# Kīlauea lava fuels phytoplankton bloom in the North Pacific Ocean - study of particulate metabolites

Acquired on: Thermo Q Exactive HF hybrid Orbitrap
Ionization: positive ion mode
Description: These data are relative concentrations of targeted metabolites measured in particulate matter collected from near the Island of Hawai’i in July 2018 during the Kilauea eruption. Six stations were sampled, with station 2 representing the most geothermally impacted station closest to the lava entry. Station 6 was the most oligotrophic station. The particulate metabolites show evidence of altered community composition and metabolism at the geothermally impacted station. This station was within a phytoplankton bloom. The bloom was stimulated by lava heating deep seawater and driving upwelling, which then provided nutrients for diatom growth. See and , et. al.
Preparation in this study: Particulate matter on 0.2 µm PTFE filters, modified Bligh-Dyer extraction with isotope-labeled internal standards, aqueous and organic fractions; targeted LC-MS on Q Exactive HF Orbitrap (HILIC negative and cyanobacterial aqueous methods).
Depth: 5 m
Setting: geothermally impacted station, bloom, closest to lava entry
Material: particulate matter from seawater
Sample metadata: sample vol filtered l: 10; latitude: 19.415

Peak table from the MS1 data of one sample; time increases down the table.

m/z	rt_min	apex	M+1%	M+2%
285.2061	9.80	5.8e4	-	-
110.5220	9.81	7.1e5	-	-
188.5635	9.81	2.5e5	-	-
466.3167	9.81	6.8e4	-	-
222.6011	9.81	5.3e4	-	-
94.5460	9.82	2.2e5	-	-
253.2163	9.82	5.0e4	-	-
235.2057	9.82	4.4e4	-	-
102.0917	9.83	9.0e4	-	-
156.9906	9.84	1.4e5	-	-
122.5564	9.84	4.3e4	-	-
183.9886	9.84	5.2e4	-	-
281.2476	9.84	4.2e4	-	-
95.0496	9.85	1.9e5	-	-
215.0894	9.85	1.1e5	-	-
299.2582	9.85	9.5e4	-	-
141.9834	9.85	4.1e4	-	-
187.1264	9.85	4.1e4	-	-
199.9880	9.85	7.5e5	-	-
267.1955	9.86	5.0e4	-	-
111.5222	9.86	4.9e4	-	-
102.0269	9.87	6.7e4	-	-
280.1908	9.87	2.0e5	20	-
102.0917	9.87	8.7e4	-	-
156.9907	9.88	1.8e5	-	-
209.0767	9.89	9.3e4	-	-
274.0897	9.89	4.6e4	-	-
267.1721	9.89	4.7e4	-	-
266.8843	9.90	6.0e4	-	-
95.0496	9.92	1.7e5	-	-
200.2009	9.92	4.9e4	-	-
156.9907	9.92	1.6e5	-	-
122.5384	9.92	4.5e4	-	-
257.2111	9.92	4.4e4	-	-
103.9559	9.93	2.2e5	-	-
94.5465	9.94	1.9e5	-	-
222.6010	9.94	5.4e4	-	-
349.2141	9.95	1.1e5	24	45
102.0275	9.95	8.4e4	-	-
131.0351	9.95	4.7e4	-	-
